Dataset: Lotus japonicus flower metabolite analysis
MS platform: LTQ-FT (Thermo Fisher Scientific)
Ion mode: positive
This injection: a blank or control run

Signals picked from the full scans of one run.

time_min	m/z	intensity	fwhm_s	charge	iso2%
26.52	239.148	8.4e3	3	-	-
26.63	285.211	4.8e3	3	-	-
26.70	305.155	3.0e3	3	-	-
26.70	294.259	2.6e3	12	-	-
26.76	271.188	1.2e4	3	-	-
26.90	240.179	2.4e4	4	-	-
26.90	345.231	7.0e3	3	-	-
27.00	322.295	2.8e3	93	-	-
27.03	345.232	6.2e3	4	-	-
27.18	207.161	4.1e4	3	-	-
27.18	239.149	1.8e3	22	-	-
27.23	271.188	1.3e4	3	-	-
27.23	327.201	5.1e3	3	-	-
27.23	324.207	3.9e3	3	-	-
27.25	345.232	6.2e3	3	-	-
27.25	280.248	1.9e3	10	-	-
27.27	207.161	4.3e4	3	-	-
27.29	294.259	2.3e3	7	-	-
27.34	239.149	7.2e3	3	-	-
27.36	207.160	3.3e4	3	-	-
27.36	279.159	2.5e3	3	-	-
27.39	329.237	5.7e3	3	-	-
27.41	392.288	2.7e3	19	-	-
27.42	253.220	6.0e3	3	-	-
27.44	416.276	3.3e3	6	-	-
27.48	324.207	1.8e3	9	-	-
27.50	271.190	1.5e4	3	-	-
27.59	388.254	9.5e4	20	1	-
27.59	416.286	5.3e4	20	1	-
27.60	371.228	1.1e4	20	-	-
27.62	393.210	1.8e4	6	-	-
27.62	224.186	6.6e3	97	-	-
27.66	285.210	4.0e3	2	-	-
27.71	416.277	2.1e4	3	-	-
27.71	240.181	1.5e4	4	-	-
27.83	294.259	2.5e3	5	-	-
27.88	271.188	1.5e4	3	-	-
27.93	324.207	3.8e3	3	-	-
27.95	388.247	3.1e4	3	-	-
27.95	345.231	4.3e3	3	-	-
27.99	253.219	5.7e3	5	-	-
28.01	271.188	1.7e4	3	-	-
28.01	285.212	6.0e3	3	-	-
28.03	207.159	3.8e4	3	-	-
28.06	371.228	2.0e3	7	-	-
28.10	283.175	1.7e3	20	-	-
28.12	207.159	3.9e4	3	-	-
28.12	306.264	1.7e3	3	-	-
28.18	207.160	4.0e4	3	-	-
28.29	271.187	1.6e4	3	-	-
28.37	240.182	1.7e4	4	-	-
28.39	324.207	3.9e3	3	-	-
28.55	256.175	1.9e4	4	-	-
28.57	240.182	2.1e4	4	-	-
28.74	253.219	4.3e3	5	-	-
28.76	207.160	4.1e4	4	-	-
28.76	256.177	1.7e4	4	-	-
28.80	329.236	3.4e3	7	-	-
28.84	239.149	1.9e3	11	-	-
28.94	324.207	7.5e3	4	-	-
28.94	327.203	4.4e3	5	-	-
28.96	271.189	1.5e4	4	-	-
28.98	252.195	2.8e4	5	-	-
29.00	261.133	6.1e3	3	-	-
29.00	280.248	1.7e3	26	-	-
29.05	253.220	3.6e3	3	-	-
29.06	294.259	2.8e3	6	-	-
29.07	240.181	2.1e4	3	-	-
29.11	329.236	1.8e3	19	-	-
29.15	256.176	1.7e4	3	-	-
29.17	432.280	4.7e4	16	1	-
29.17	415.254	4.5e3	15	-	-
29.19	416.259	3.1e3	2	-	-
29.19	460.312	2.1e4	15	1	-
29.20	239.148	1.1e4	3	-	-
29.22	224.186	6.4e3	73	-	-
29.29	437.235	3.3e3	10	-	-
29.30	283.175	4.0e3	3	-	-
29.30	253.220	1.8e3	8	-	-
29.32	207.158	3.5e4	6	-	-
29.47	240.181	2.2e4	4	-	-
29.54	294.259	2.8e3	20	-	-
29.58	240.180	2.1e4	4	-	-
29.60	324.210	5.6e3	4	-	-
29.66	271.187	1.3e4	4	-	-
29.70	329.236	2.1e3	13	-	-
29.72	345.233	2.3e3	2	-	-
29.84	240.180	2.3e4	3	-	-
29.84	271.187	1.5e4	3	-	-
29.84	224.186	6.2e3	52	-	-
29.90	324.209	5.9e3	4	-	-
29.90	327.200	4.9e3	5	-	-
30.01	329.237	2.6e3	9	-	-
30.07	239.150	9.6e3	4	-	-
30.11	250.209	1.3e4	4	-	-
30.12	294.259	2.9e3	6	-	-
30.13	306.265	2.6e3	5	-	-
30.17	240.182	1.8e4	4	-	-
30.41	329.236	1.9e3	23	-	-
30.54	240.180	2.7e4	3	-	-
